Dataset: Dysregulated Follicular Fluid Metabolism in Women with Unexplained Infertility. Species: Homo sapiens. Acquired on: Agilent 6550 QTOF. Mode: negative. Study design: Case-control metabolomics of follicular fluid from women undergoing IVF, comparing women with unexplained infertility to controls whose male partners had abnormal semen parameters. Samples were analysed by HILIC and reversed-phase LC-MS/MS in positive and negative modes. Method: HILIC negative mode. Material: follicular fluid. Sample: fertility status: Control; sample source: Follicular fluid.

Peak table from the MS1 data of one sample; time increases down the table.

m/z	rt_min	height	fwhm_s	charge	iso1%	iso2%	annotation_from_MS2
116.9278	0.54	1.1e3	21	-	-	-
223.8326	0.59	1.7e3	18	-	-	-
413.6482	0.61	1.6e3	5	-	-	-
164.9262	0.64	7.8e3	5	-	-	-
166.9222	0.64	2.3e3	6	-	-	-
158.9775	0.69	5.2e4	12	1	14	12
226.9648	0.69	3.7e4	11	-	-	-
174.9551	0.69	3.1e4	12	-	-	-
114.9881	0.69	1.1e4	17	-	-	-
242.9421	0.69	1.1e4	16	-	-	-
130.9657	0.69	3.5e3	12	-	-	-
374.9057	0.75	1.5e4	16	-	-	-
310.9297	0.75	9.1e3	16	-	-	-
170.9429	0.75	3.1e3	18	-	-	-
316.9478	0.82	3.8e5	13	-	-	-
248.9601	0.82	3.4e5	13	-	-	-
384.9353	0.82	2.8e5	13	-	-	-
112.9850	0.82	2.2e5	15	-	-	-
180.9721	0.82	6.9e4	15	-	-	-
173.1029	0.82	2.1e4	13	-	-	-
131.0813	0.82	9.6e3	29	-	-	-
318.9504	0.82	7.2e3	13	-	-	-
386.9383	0.82	5.1e3	13	-	-	-
284.0848	0.91	3.0e3	20	-	-	-
497.1725	0.95	2.7e6	11	1	17	10
757.2536	0.95	2.2e5	11	1	25	-
513.1450	0.95	1.8e4	11	-	-	-
623.1173	0.95	1.1e4	11	-	-	-
216.0977	0.95	1.1e4	73	1	11	-
347.0866	0.95	2.8e3	15	-	-	-
207.0792	0.95	2.8e3	15	-	-	-
237.0914	1.02	6.7e6	15	1	9	4
475.1899	1.02	1.2e5	11	-	-	-
295.0495	1.02	9.2e4	20	1	9	33
405.1416	1.02	6.7e4	12	-	-	-
555.1291	1.02	1.8e4	15	1	21	43
815.2105	1.02	1.6e4	15	-	-	-
817.2066	1.02	7.4e3	15	-	-	-
241.0884	1.02	3.2e3	28	-	-	-
299.0427	1.02	1.7e3	17	-	-	-
145.0611	1.08	2.0e5	17	-	-	-	C5H9N2O3-
417.1543	1.08	9.9e4	12	-	-	-
377.0845	1.08	3.9e4	13	-	-	-
164.0707	1.08	2.9e4	13	-	-	-
130.0862	1.08	2.3e4	17	-	-	-
127.0503	1.08	2.3e4	13	-	-	-
341.1071	1.08	1.6e4	13	1	26	-
131.0448	1.08	1.4e4	13	-	-	-
213.0486	1.08	1.4e4	17	-	-	-
203.0188	1.08	1.4e4	13	-	-	-
379.0820	1.08	1.2e4	13	-	-	-
128.0350	1.08	1.1e4	13	-	-	-
118.0500	1.08	1.1e4	13	-	-	-
292.1386	1.08	7.4e3	13	-	-	-
387.1127	1.08	7.3e3	13	-	-	-
181.0697	1.08	5.5e3	13	-	-	-
250.0920	1.08	5.4e3	13	-	-	-
613.0884	1.08	4.1e3	17	-	-	-
615.0848	1.08	3.4e3	17	-	-	-
617.1240	1.08	3.4e3	17	-	-	-
120.0119	1.08	1.9e3	17	-	-	-
189.0032	1.08	1.7e3	17	-	-	-
311.0216	1.08	1.2e3	20	-	-	-
215.0319	1.16	1.2e5	17	1	6	31
124.0064	1.16	1.0e5	14	-	-	-
180.0657	1.16	1.6e4	17	-	-	-
179.0548	1.16	1.2e4	17	-	-	-
567.1916	1.16	8.0e3	14	-	-	-
357.0455	1.16	5.5e3	24	-	-	-
126.0023	1.16	4.9e3	14	-	-	-
260.9967	1.16	4.8e3	20	-	-	-
353.0066	1.16	4.4e3	21	-	-	-
225.0608	1.16	4.3e3	17	-	-	-
286.0603	1.16	3.4e3	14	-	-	-
355.0037	1.16	3.3e3	21	-	-	-
101.0236	1.16	3.1e3	17	-	-	-
625.1497	1.16	2.4e3	14	-	-	-
423.1723	1.16	1.3e3	14	-	-	-
435.0380	1.16	1.2e3	21	-	-	-
420.9928	1.16	1.1e3	14	-	-	-
307.1132	1.24	3.0e4	20	1	13	-
134.8645	1.24	2.5e4	16	-	-	-
132.8668	1.24	2.4e4	16	-	-	-
170.8323	1.24	2.3e4	16	-	-	-
172.8297	1.24	1.9e4	16	-	-	-
168.8347	1.24	1.4e4	11	-	-	-
187.0713	1.24	1.3e4	16	-	-	-
365.0717	1.24	1.3e4	16	-	-	-
136.8617	1.24	8.9e3	16	-	-	-
303.9190	1.24	7.7e3	11	-	-	-
174.8271	1.24	7.6e3	11	-	-	-
305.9168	1.24	4.8e3	11	-	-	-
181.9641	1.24	4.1e3	18	-	-	-
103.9189	1.24	2.9e3	159	-	-	-
410.9668	1.24	1.9e3	32	-	-	-
412.9626	1.24	1.8e3	25	-	-	-
203.0812	1.31	7.0e3	17	-	-	-
164.9259	1.31	3.4e3	179	-	-	-
154.9261	1.31	3.4e3	17	-	-	-
365.1334	1.31	1.5e3	13	-	-	-
